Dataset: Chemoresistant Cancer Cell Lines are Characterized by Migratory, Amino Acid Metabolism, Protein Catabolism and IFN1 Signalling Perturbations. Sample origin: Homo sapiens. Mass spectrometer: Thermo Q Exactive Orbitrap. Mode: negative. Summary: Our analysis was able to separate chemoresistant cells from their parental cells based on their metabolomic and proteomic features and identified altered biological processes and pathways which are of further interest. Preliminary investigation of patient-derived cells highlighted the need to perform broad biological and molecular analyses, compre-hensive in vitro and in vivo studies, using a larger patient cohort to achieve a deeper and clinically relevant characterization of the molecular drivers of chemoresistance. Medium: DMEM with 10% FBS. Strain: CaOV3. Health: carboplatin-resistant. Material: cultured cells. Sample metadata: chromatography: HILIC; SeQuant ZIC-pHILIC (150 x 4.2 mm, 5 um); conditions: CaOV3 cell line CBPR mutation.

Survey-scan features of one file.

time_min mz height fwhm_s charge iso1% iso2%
0.04 89.024 5.8e6 8 - - -
0.46 89.024 5.0e6 12 - - -
1.68 89.024 5.7e6 35 - - -
3.05 273.127 2.3e7 14 2 26 -
3.11 134.865 1.4e8 11 - - -
3.11 132.868 1.1e8 13 - - -
3.11 136.863 4.7e7 12 - - -
3.11 473.282 9.6e6 14 1 35 -
3.11 138.860 6.1e6 14 - - -
3.13 339.199 8.0e6 15 1 24 -
3.16 325.184 1.2e7 16 1 23 -
3.16 367.285 1.1e7 17 - - -
3.19 311.295 6.2e6 20 - - -
3.22 311.168 1.4e7 17 1 26 -
3.22 336.327 7.2e6 25 - - -
3.24 358.304 9.0e6 28 - - -
3.24 818.554 5.3e6 33 1 45 -
3.24 426.967 5.1e6 14 - - -
3.25 265.148 3.9e7 14 1 13 6
3.25 641.572 6.5e6 13 1 35 -
3.25 715.610 5.3e6 14 1 59 -
3.27 283.264 7.2e8 27 1 20 2
3.27 281.248 3.4e7 21 - - -
3.27 401.290 1.3e7 28 1 30 -
3.27 269.248 9.3e6 19 1 19 -
3.27 279.233 7.5e6 14 1 16 -
3.27 297.152 6.3e6 14 1 19 -
3.28 357.301 4.4e7 26 - - -
3.28 613.540 1.3e7 11 - - -
3.31 687.578 9.0e6 16 1 44 -
3.31 723.595 7.7e6 17 1 46 -
3.33 329.269 3.4e7 36 1 20 4
3.33 316.726 1.2e7 30 - - -
3.33 373.259 1.1e7 33 - - -
3.33 585.509 8.4e6 12 1 40 -
3.33 282.252 6.9e6 21 - - -
3.34 374.244 3.6e7 25 1 27 4
3.34 695.564 9.1e6 34 - - -
3.34 393.277 8.8e6 28 1 25 38
3.34 241.217 8.8e6 14 1 23 -
3.34 253.217 7.9e6 15 1 19 -
3.34 365.246 6.1e6 30 1 26 31
3.36 255.233 8.6e8 32 1 17 2
3.36 436.245 9.0e6 25 1 30 -
3.36 297.243 5.8e6 20 1 25 -
3.36 347.280 5.5e6 33 - - -
3.37 277.180 5.6e6 13 1 28 -
3.39 227.201 6.2e7 19 1 15 -
3.39 277.144 2.1e7 12 1 21 -
3.39 225.186 1.2e7 14 1 18 10
3.39 255.261 5.1e6 31 - - -
3.43 357.282 5.2e6 11 1 17 -
3.45 192.144 3.4e8 14 2 23 -
3.45 293.176 2.4e7 12 1 21 -
3.45 200.173 6.1e6 13 - - -
3.46 385.295 2.5e8 15 1 24 4
3.48 197.154 8.8e6 11 - - -
3.49 199.170 4.4e7 14 - - -
3.49 219.175 3.2e7 35 1 17 -
3.49 185.154 7.2e6 10 - - -
3.54 513.415 1.0e7 9 1 32 8
3.54 541.447 6.7e6 9 1 39 -
3.55 183.139 6.0e8 10 1 12 1
3.58 171.139 3.0e7 10 1 11 -
3.63 365.117 2.9e7 12 1 22 -
3.70 486.343 6.7e6 29 1 30 -
3.72 157.123 3.4e7 9 1 9 -
3.87 289.101 1.4e7 12 1 17 6
3.88 333.091 2.4e8 12 1 18 4
3.88 192.049 6.7e7 12 1 11 5
3.90 143.108 1.5e7 10 1 10 -
4.03 539.412 9.8e6 27 - - -
4.03 567.444 7.6e6 10 1 42 -
4.09 559.458 1.0e7 14 1 33 -
4.11 201.175 2.9e7 18 - - -
4.11 201.191 1.3e7 12 - - -
4.11 204.158 8.1e6 18 - - -
4.12 403.306 1.8e8 14 1 25 -
4.12 391.976 8.0e6 18 - - -
4.12 307.112 7.9e6 24 - - -
4.14 201.149 7.9e9 20 1 12 1
4.15 389.978 1.6e7 21 - - -
4.15 290.082 1.2e7 20 - - -
4.15 531.425 1.0e7 17 1 32 -
4.15 292.081 7.5e6 11 - - -
4.17 201.130 5.4e7 18 1 14 -
4.17 478.910 1.2e7 21 - - -
4.17 480.909 7.6e6 19 - - -
4.17 201.074 7.4e6 9 - - -
4.18 201.112 2.5e7 15 - - -
4.18 387.980 1.5e7 21 - - -
4.18 405.312 8.6e6 11 - - -
4.18 199.134 6.0e6 16 - - -
4.20 476.912 7.6e6 19 - - -
4.21 201.186 4.6e7 10 - - -
4.21 299.048 5.3e6 17 - - -
4.23 237.126 1.1e7 19 - - -
4.23 89.024 6.2e6 79 - - -
4.26 201.124 3.7e7 18 - - -
4.26 201.181 2.9e7 11 - - -
4.29 245.156 7.1e6 22 - - -
4.30 613.448 1.7e7 20 1 36 -
4.30 429.302 9.5e6 19 1 27 -
4.30 411.292 8.5e6 18 - - -
4.32 612.453 6.2e6 19 - - -
4.38 234.761 2.5e7 21 - - -
4.38 207.830 5.7e6 9 - - -
4.40 232.763 3.5e7 14 - - -
4.40 230.766 1.9e7 16 - - -
4.40 205.832 1.4e7 14 - - -
4.40 114.902 1.1e7 18 - - -
4.40 116.899 6.6e6 11 - - -
4.41 292.767 6.5e6 10 - - -
4.43 296.762 6.1e6 14 - - -
4.44 236.759 8.9e6 14 - - -
4.49 129.056 7.6e8 4 1 7 1
4.49 115.076 5.9e7 4 1 7 -
4.49 236.093 4.0e7 5 1 12 -
4.49 262.579 1.1e7 4 2 21 -
4.49 350.118 1.0e7 5 1 26 -
4.49 298.190 5.4e6 3 2 18 -
4.50 226.552 1.7e8 6 2 23 -
4.50 202.108 6.9e7 4 1 9 -
4.50 217.144 3.3e7 4 1 12 -
4.50 376.133 3.3e7 5 1 19 4
4.50 159.066 3.2e7 4 - - -
4.50 192.066 2.2e7 5 1 10 -
4.50 526.164 1.4e7 5 1 30 -
4.50 241.119 1.2e7 4 1 12 -
4.50 227.549 1.2e7 7 2 21 -
4.50 513.154 1.1e7 4 1 25 -
4.50 254.698 9.0e6 4 3 27 -
4.50 127.040 8.8e6 4 - - -
4.50 423.122 8.5e6 4 1 24 -
4.50 114.936 7.4e6 10 - - -
4.50 275.103 6.5e6 4 - - -
4.50 257.513 6.0e6 7 2 21 -
4.50 211.058 5.5e6 5 2 24 -
4.52 454.111 9.9e7 7 1 24 11
4.52 225.161 1.5e7 10 1 14 7
4.52 516.029 7.2e6 10 - - -
4.70 89.024 6.2e6 25 - - -
4.71 116.907 1.9e7 76 - - -
4.71 371.218 1.1e7 22 1 22 -
4.71 190.054 9.6e6 11 1 8 -
4.82 120.901 6.6e6 76 - - -
4.89 118.904 1.9e7 77 - - -
4.94 112.985 4.9e7 77 - - -
4.99 89.024 5.3e6 4 - - -
5.06 205.832 3.8e7 76 - - -
5.06 294.765 3.3e7 82 - - -
5.06 203.834 3.1e7 77 1 2 -
5.06 296.763 2.0e7 82 1 3 -
5.06 221.800 1.7e7 119 - - -
5.06 207.830 1.5e7 78 - - -
5.06 225.796 1.4e7 119 - - -
5.06 116.899 9.9e6 106 - - -
5.06 89.024 5.8e6 6 - - -
5.12 223.798 2.6e7 114 - - -
5.12 114.902 1.4e7 114 - - -
5.12 298.760 5.6e6 82 - - -
5.17 89.024 5.5e6 5 - - -
5.18 292.767 2.0e7 78 - - -
5.26 383.697 1.3e7 105 - - -
5.26 89.024 5.5e6 10 - - -
5.29 385.695 1.1e7 105 - - -
5.30 381.699 6.0e6 98 - - -
5.50 89.024 5.1e6 9 - - -
5.77 89.024 5.1e6 5 - - -
5.91 312.731 1.8e7 145 - - -
5.91 314.728 1.5e7 145 - - -
5.91 310.733 9.3e6 145 - - -
5.91 316.726 5.7e6 145 - - -
5.91 214.798 5.6e6 90 - - -
6.11 230.766 2.9e7 115 - - -
6.12 232.764 5.2e7 115 - - -
6.12 234.761 3.9e7 115 - - -
6.12 236.759 1.4e7 107 - - -
6.12 332.660 5.1e6 52 - - -
6.26 219.848 9.2e6 84 - - -
6.27 217.850 7.8e6 83 - - -
6.38 308.780 6.5e6 84 1 5 62
6.73 134.865 4.4e7 94 - - -
6.73 132.868 3.9e7 94 - - -
6.73 136.863 1.6e7 94 - - -
6.79 201.149 4.4e8 37 1 12 -
6.87 129.056 7.6e7 20 - - -
6.91 130.059 5.1e6 20 1 12 -
7.02 513.329 2.1e7 14 1 42 10
7.02 403.661 1.0e7 27 - - -
7.02 401.663 9.6e6 74 - - -
7.02 405.659 5.1e6 51 - - -
7.03 451.328 1.9e7 14 1 28 4
7.03 739.497 1.6e7 12 1 43 10
7.03 677.495 1.0e7 11 1 38 12
7.06 225.161 5.3e7 6 1 13 3
7.06 115.076 1.1e7 5 1 7 -
7.08 159.066 1.7e7 5 1 8 -
7.09 202.108 2.2e7 5 1 9 -
7.09 236.093 1.4e7 5 1 15 -
